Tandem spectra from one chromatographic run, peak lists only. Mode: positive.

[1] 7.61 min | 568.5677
strong (>30%): 568.5612 550.5522 284.2961
medium (5-30%): 302.2992 266.2800 550.5227 551.3119 551.5456 550.5821 59.0642
weak (<5%): 60.0447 519.4883

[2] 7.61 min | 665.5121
strong (>30%): 609.3940 568.5644 550.5513 553.3323 497.2715 496.2664
medium (5-30%): 284.2947 608.3882 552.3301 440.2113 441.2055 266.2867
weak (<5%): 552.3555 302.3033 495.2574 568.4858

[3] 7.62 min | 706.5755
strong (>30%): 706.5689 565.5527 685.4322 665.4771
medium (5-30%): 609.3978 701.4083 701.5806 553.3343
weak (<5%): 497.2693 568.5691 552.3357 496.2592 550.5502 685.5645 314.2816 608.3982

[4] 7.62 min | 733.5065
strong (>30%): 565.5541 706.5683 685.4337
medium (5-30%): 592.5731 665.4697 733.5005 665.5217 609.3943
weak (<5%): 701.5703 340.2943 341.2922 184.0709 701.4256 393.2957 553.3286 701.3947 497.2784 394.2991 591.5687 568.5605

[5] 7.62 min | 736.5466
strong (>30%): 733.5836 565.5529 706.5704 592.5684 685.4338
medium (5-30%): 665.4642 733.5091 665.5038 184.0723 340.2927 341.2964 609.3917 701.4041
weak (<5%): 74.0978 393.2948 342.3026 701.5762 394.2977 392.2912 339.2896 591.5748 415.3181 186.0785 553.3259

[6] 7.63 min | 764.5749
strong (>30%): 764.5838 736.5623 733.5847
medium (5-30%): 565.5518 706.5718 685.4317 592.5738 184.0721 579.5315 102.1285 665.4647 663.4568
weak (<5%): 623.5006 665.5054 185.0754 733.5006 701.3988 186.0765 736.4960 609.4042 701.5738 693.5266 341.2861 591.5690 340.2870 608.3892 495.2684 497.2708

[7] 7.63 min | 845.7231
strong (>30%): 809.6500 750.5749
medium (5-30%): 787.6639 802.5652 626.5804 184.0725 784.6531
weak (<5%): 764.5812 789.6288 629.6006

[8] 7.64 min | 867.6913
strong (>30%): 848.6583 790.6257
medium (5-30%): 651.5309 184.0730 809.6465 792.5421
weak (<5%): 787.6714 780.5771 750.5768

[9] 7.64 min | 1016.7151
strong (>30%): 1016.7078 848.6570 867.6614 866.6506 790.6280
medium (5-30%): 184.0721 651.5436 792.5522
weak (<5%): 651.5193 809.6649 780.6098 809.6289 845.7087 787.6424 808.5845 588.5305

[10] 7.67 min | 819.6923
strong (>30%): 812.6153
medium (5-30%): 804.5883 753.5402 184.0726 629.5490 627.5350
weak (<5%): 761.5794 782.6488 607.5696 385.2761 185.0764

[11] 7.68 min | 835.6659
strong (>30%): 835.6599 808.6677
medium (5-30%): 776.5938 628.6038 646.6138 826.6769 652.6017
weak (<5%): 184.0730 264.2690 826.5819 616.6074 630.6163 685.6005 629.5439 664.6277

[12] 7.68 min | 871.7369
strong (>30%): 835.6635
medium (5-30%): 776.5929 652.6014 813.6873 808.6722
weak (<5%): 835.5745 184.0728 871.7265 826.6791 646.6129

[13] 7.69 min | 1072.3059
strong (>30%): 835.6650
medium (5-30%): 776.5964 813.6830 1072.3138 652.6005 871.7028 808.6686 871.6107
weak (<5%): 371.0988 184.0725 871.7722 355.0706 445.1201

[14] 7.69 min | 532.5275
strong (>30%): 151.0972
medium (5-30%): 133.0894 143.0167 515.4275 89.0638 59.0641 457.2116
weak (<5%): 333.2987 151.8838 515.3987 329.2206

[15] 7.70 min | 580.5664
strong (>30%): 562.5614 151.0983 301.1416 532.5330 264.2686 580.5604 302.1453
medium (5-30%): 544.5460 250.2533 292.3026 282.2901 143.0148 563.5941
weak (<5%): 515.4455 333.2941 329.2130 563.5438 133.0867 59.0637 319.2949 252.2789 532.3289 532.4981 532.3696 532.4552

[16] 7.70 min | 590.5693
strong (>30%): 562.5538 590.5700 264.2691 302.1439 301.1440 580.5474 532.5220
medium (5-30%): 151.0974 195.1222 580.3007 544.5536 250.2558 282.2803 515.4218 292.2995 580.5875 133.0864
weak (<5%): 532.3436 252.2707 532.4767 329.2201 532.3778 545.5356 333.2886 195.1445

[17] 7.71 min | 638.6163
strong (>30%): 636.5574 313.2740 601.5162 363.2893 619.5338
medium (5-30%): 620.5967 638.6093 289.2525 590.5684 562.5543 603.5309 271.2392 264.2677 59.0636 314.2744 580.5620 532.5327 364.2921
weak (<5%): 621.3103 602.5915 339.2860 621.5336 365.2934 337.2729 620.5280 345.2829 315.2773 252.2693

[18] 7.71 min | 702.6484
strong (>30%): 636.5609 601.5182 313.2754 638.6071 363.2898 619.5294 702.6484 620.5988
medium (5-30%): 59.0627 603.5272 264.2697 289.2494 621.5385 562.5532 590.5761 314.2784 621.3112 602.5822 590.5132 365.2968 315.2844 339.2918 364.2928 580.5444
weak (<5%): 621.5717 271.2424 590.5466 252.2664

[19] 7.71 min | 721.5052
strong (>30%): 721.5062
medium (5-30%): 636.5583 702.6201 601.5198 59.0632 363.2901 580.5413 313.2747 619.5395
weak (<5%): 620.5969 638.6099 638.5704 603.5235 621.3106 621.5401 339.2910 264.2720 289.2548 314.2768 364.2888 702.5174 602.5985 532.5446 562.5569 562.5794 606.5645 702.4069 590.5410

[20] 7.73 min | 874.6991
strong (>30%): 822.6439 816.6491
medium (5-30%): 874.6982 858.7029 858.5363
weak (<5%): 184.0728 858.5947

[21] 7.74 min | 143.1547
strong (>30%): 143.1559
medium (5-30%): 59.0635 84.0818 60.0462 101.1058 59.0715
weak (<5%): 55.0594 125.1037

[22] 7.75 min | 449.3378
strong (>30%): 59.0632 301.1421
medium (5-30%): 449.3387 337.2191
weak (<5%): 337.1437

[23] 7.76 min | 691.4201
strong (>30%): 641.5094 413.2651 660.5561 301.1401 341.3041
medium (5-30%): 552.5325 579.5355 643.5350 534.5176 264.2705 677.5726 677.6050 625.5178 449.3279
weak (<5%): 359.2519 552.6316 625.5394 677.5067 267.2127 641.5709 677.4519 285.2199 313.2760 282.2793 660.4534 264.2889 552.2995

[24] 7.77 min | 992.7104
strong (>30%): 992.7084
medium (5-30%): 813.6843 824.6398 184.0725
weak (<5%): 683.5956 824.5417 627.5320 813.6014 989.5354 768.5536 863.6891

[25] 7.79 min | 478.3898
strong (>30%): 413.2639 88.1129 149.0224
medium (5-30%): 391.2845 478.3847 279.1563
weak (<5%): 301.1375 167.0337 366.2502

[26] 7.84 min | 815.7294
strong (>30%): 766.6564 784.6625 604.6016
medium (5-30%): 264.2692 184.0732 586.5914 633.5813 774.6062 797.6697
weak (<5%): 622.6143 588.6079 282.2787 574.5889 185.0756 591.4929

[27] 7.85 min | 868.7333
strong (>30%): 868.7312 836.6589
medium (5-30%): 651.5327 815.6855 792.6693 836.5369 184.0729
weak (<5%): 766.6586 630.6140 810.6797 59.0626 784.6647 777.5927 612.6093 797.6710 810.5948 653.6078 604.5995 264.2696 695.5055

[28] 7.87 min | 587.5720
strong (>30%): 552.5075 314.2775 313.2742 551.5042
medium (5-30%): 570.5153
weak (<5%): 551.6335

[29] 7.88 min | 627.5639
strong (>30%): 552.5070 314.2772 313.2728
medium (5-30%): 587.5454 551.5007 311.2370
weak (<5%): 570.5199 609.5226 293.2284 385.2737 59.0636

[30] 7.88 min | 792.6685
strong (>30%): 792.6638 651.5353 627.5350 552.5077
medium (5-30%): 734.5709 264.2677 587.5431 313.2736 314.2754 184.0732 311.2372 551.5031
weak (<5%): 612.6055 385.2755 607.5596 293.2267 609.5124

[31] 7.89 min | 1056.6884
strong (>30%): 833.7050 1056.6854
medium (5-30%): 184.0737 997.6088
weak (<5%): 833.6144

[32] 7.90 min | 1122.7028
strong (>30%): 1056.6873 833.6997
medium (5-30%): 1122.7070 1040.7087 997.6118

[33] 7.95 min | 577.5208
strong (>30%): 577.5210 264.2690
medium (5-30%): 292.2994 265.2734 282.2790 558.5616
weak (<5%): 252.2699 559.5692 293.3027 310.3087 546.5559 283.2839 312.3284 253.2728 547.5583 239.2363

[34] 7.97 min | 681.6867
strong (>30%): 644.5338 618.5126 617.5110
medium (5-30%): 361.2738 664.4577 387.2904 633.4886 616.5594 681.6910 88.1130
weak (<5%): 608.3886 627.5291 552.3298 627.5560 633.5424 609.5303

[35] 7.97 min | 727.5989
strong (>30%): 707.4995 644.5300 664.4531 618.5182 727.5936
medium (5-30%): 59.0627 617.5115 361.2722 633.4857 681.6907 387.2965 617.5375 608.3877 607.3960 552.3366 617.5733 616.5601 496.2769 618.5754 681.4918 681.6548 707.6030 707.6988
weak (<5%): 608.4156 633.5682 627.5297 707.6466 681.5316

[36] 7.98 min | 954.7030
strong (>30%): 796.6658
medium (5-30%): 707.4976 954.6973 616.5970 644.5284 264.2698 727.5909 664.4552 618.5198 617.5182 655.5803 644.5562 634.6069 681.6849
weak (<5%): 796.5447 727.6303 655.5458 361.2691 681.5195 617.5775 796.7403 618.6061 727.5161 608.4048 604.5919 633.5698 707.6972

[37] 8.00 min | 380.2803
strong (>30%): 301.1421 102.1287
medium (5-30%): 149.0236

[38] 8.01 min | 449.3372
strong (>30%): 413.2674 59.0632 149.0229
medium (5-30%): 449.3380 391.2848 301.1432
weak (<5%): 279.1612 167.0329 383.3398

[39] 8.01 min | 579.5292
strong (>30%): 301.1411 413.2668
medium (5-30%): 579.5317 449.3381 391.2826
weak (<5%): 149.0236

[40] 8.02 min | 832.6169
strong (>30%): 667.5281 703.5989
medium (5-30%): 663.4547 776.5574 680.6487
weak (<5%): 607.3840 385.2717 551.3317 495.2637 184.0711 392.2985 680.4720

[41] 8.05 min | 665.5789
strong (>30%): 628.6022 262.2533
medium (5-30%): 646.6111 665.5784 610.5947 264.2684 646.5399 645.5469 342.3065 280.2643 648.5511 343.3115
weak (<5%): 250.2516 341.3049 630.5525 598.5877 288.2399 344.3137 287.2351

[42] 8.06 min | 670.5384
strong (>30%): 628.6023
medium (5-30%): 665.5896 646.6083 262.2508 646.5507 343.3110 648.5531 342.3111 610.5916 630.5447 665.4672 645.5410 341.3051
weak (<5%): 344.3123 598.5908 387.2881 280.2617 264.2727 363.2801 603.5436 270.2308 362.2752 288.2424 638.5881 602.5853 287.2379

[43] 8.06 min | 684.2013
strong (>30%): 684.2026 678.6489
medium (5-30%): 429.0890 670.5961 359.0253 355.0660 670.5389 628.6057 665.5800
weak (<5%): 239.0929 225.0439 678.4711 341.0168 299.0607 580.5470 646.5552 602.5944 221.0831 610.5894

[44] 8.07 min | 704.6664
strong (>30%): 704.6663 684.2017
medium (5-30%): 683.5012 678.6492 59.0630 429.0854 684.5047 359.0278 670.5930 628.6046 355.0706
weak (<5%): 684.5707 670.5327 239.0962 225.0445 299.0630 285.0113 418.9906

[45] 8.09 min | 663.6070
strong (>30%): 642.5799
medium (5-30%): 342.3086 341.3051 646.5464 628.5430 628.6005 362.2761 287.2360 602.5845 288.2392
weak (<5%): 361.2726 607.3887 495.2593 540.5383 551.3284 262.2518 269.2267 270.2297 627.5319 203.1785

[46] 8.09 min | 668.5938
strong (>30%): 642.5783 663.5768 342.3073 646.5453 628.5338 341.3049
medium (5-30%): 663.4536 628.6018 607.3901 551.3295 495.2647 362.2772 361.2738 288.2425 287.2354 269.2280
weak (<5%): 666.4598 270.2323 439.1977

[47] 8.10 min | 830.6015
strong (>30%): 758.6066 367.3212
medium (5-30%): 617.5801 812.6912 392.2931 339.2871 734.5725 668.6444 420.3242 650.6325 369.3369
weak (<5%): 632.6259 668.5381 490.3358

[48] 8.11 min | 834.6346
strong (>30%): 758.6079 830.6854 812.6905
medium (5-30%): 367.3194 184.0734 830.5921 650.6440 778.5743 668.6514 617.5854 632.6257 392.2917 734.5718 637.5543 389.3067 339.2900
weak (<5%): 649.6345 787.5685 774.5312 387.2889 446.3400 631.6227 620.6257 420.3289 369.3383 265.2686 668.5893 740.5860

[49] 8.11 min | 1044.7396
strong (>30%): 834.6129 1044.7397
medium (5-30%): 758.6039 184.0735 830.6887 812.6910 830.6069 778.5741 650.6416 389.3051
weak (<5%): 637.5557 367.3216 392.2916 617.5909 734.5670 387.2901 668.6537 632.6147 446.3446

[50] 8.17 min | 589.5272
strong (>30%): 553.4616 589.5280
medium (5-30%): 59.0633 535.5207 536.5609 265.2712 535.5430 264.2695
weak (<5%): 553.2986 553.3798 553.3198 553.5432 137.1315 553.5728 536.5197

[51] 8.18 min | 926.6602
strong (>30%): 760.5931 926.6600
medium (5-30%): 619.6005 184.0736 508.3691 866.6438

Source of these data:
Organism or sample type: Mus musculus
Material: retinal tissue
Time: 1 year old
Genotype: Abca1/Abcg1 double knockout, cone specific
Data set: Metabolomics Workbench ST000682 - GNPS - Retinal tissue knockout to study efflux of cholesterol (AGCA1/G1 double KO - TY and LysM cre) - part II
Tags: Metabolomics Workbench, ST000682, MS analysis
